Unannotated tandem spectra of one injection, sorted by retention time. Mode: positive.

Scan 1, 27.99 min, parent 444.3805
427.3401 999
311.2941 728
325.3333 78
182.8110 67
121.1480 61
307.0929 58
172.9471 58
132.0324 55
243.9948 53

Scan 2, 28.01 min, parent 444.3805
427.3714 999
426.4023 960
311.3797 954
429.1298 475
386.3932 276
399.3992 267
325.3551 261
388.3304 228
359.2995 202
387.2970 191
223.0630 190
205.2225 139
409.2811 135
362.9510 129
309.2480 127
326.2686 122
239.1862 116
384.3455 113

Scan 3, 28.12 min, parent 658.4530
441.3586 999
241.2258 617
255.1992 306
641.5865 115
587.5305 64
455.4628 55
387.2859 42

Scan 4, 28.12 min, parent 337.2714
337.2713 999
109.1012 133
123.1163 116
95.0851 103
97.1007 70
210.0125 59
198.2105 58
135.1165 53
208.7719 46
195.2092 46
98.1208 45

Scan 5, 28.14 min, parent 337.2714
319.3303 999
307.3414 279
320.2069 161
193.1269 160
225.1136 141
301.3085 141
328.2470 111
291.2012 95
277.2774 87
165.1333 80
109.0175 73
279.1253 72
253.1197 66
138.1272 63
235.1764 62
295.1831 45
217.2399 44
123.1002 43

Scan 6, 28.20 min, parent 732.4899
269.2203 999
487.3081 839
655.5596 736
469.4329 667
183.9953 483
455.4142 434
301.1721 412
429.1603 51
714.5862 44

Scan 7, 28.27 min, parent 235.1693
118.1535 999
217.1387 639
179.2122 387
135.1787 303
143.1216 183
193.0041 115
175.1639 108
81.0903 107
123.1381 107
194.1283 95
192.1613 83
131.0995 75
125.0684 72
200.1822 62
103.0326 52
191.1055 51
189.1772 51
153.0366 50

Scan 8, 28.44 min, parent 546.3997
269.2428 999
469.4163 334
529.4421 256
301.2297 185
528.5680 41

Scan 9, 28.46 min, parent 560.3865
502.4568 999
543.6613 752
542.6713 752
501.5659 687
428.7010 629
475.4952 610
518.5419 482
516.6966 472
349.4296 393
287.2029 386
463.4041 373
521.3405 371
525.4989 347
361.1134 338
497.6037 294
515.1615 269
357.1475 238
412.2019 237

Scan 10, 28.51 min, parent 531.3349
401.1504 999
414.2475 387
356.0242 366
325.7260 345
285.6849 344
368.1414 333
216.9470 331
480.3289 316
379.0106 308
120.0269 305
420.7966 302
264.9040 255

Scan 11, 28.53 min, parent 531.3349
513.5380 999
471.4476 410
522.5275 328
514.5626 311
459.4045 155
523.2077 144
429.3334 139
247.2292 138
512.8582 133
277.1119 120
195.1287 114
405.3989 111
163.0886 104
441.1896 103
509.5248 101
191.0914 91
385.3104 91
401.2444 88

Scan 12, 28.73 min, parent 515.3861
497.6034 999
498.4607 583
407.3518 223
439.4441 217
314.3758 163
457.1207 159
486.9777 155
367.3103 149
461.6745 142
255.1152 138
506.4999 135
470.7615 131
165.0783 128
339.3176 125
455.0733 110
430.0920 97
424.4840 94
417.3983 94

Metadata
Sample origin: Homo sapiens
Acquired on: LTQ Orbitrap Velos
Study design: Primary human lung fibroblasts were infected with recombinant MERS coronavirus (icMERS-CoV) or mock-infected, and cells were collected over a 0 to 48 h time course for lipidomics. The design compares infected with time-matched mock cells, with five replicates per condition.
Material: primary lung fibroblasts
Method: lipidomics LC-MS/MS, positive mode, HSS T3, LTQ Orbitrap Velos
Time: 12 h
Treatment: icMERS-CoV infection
Title: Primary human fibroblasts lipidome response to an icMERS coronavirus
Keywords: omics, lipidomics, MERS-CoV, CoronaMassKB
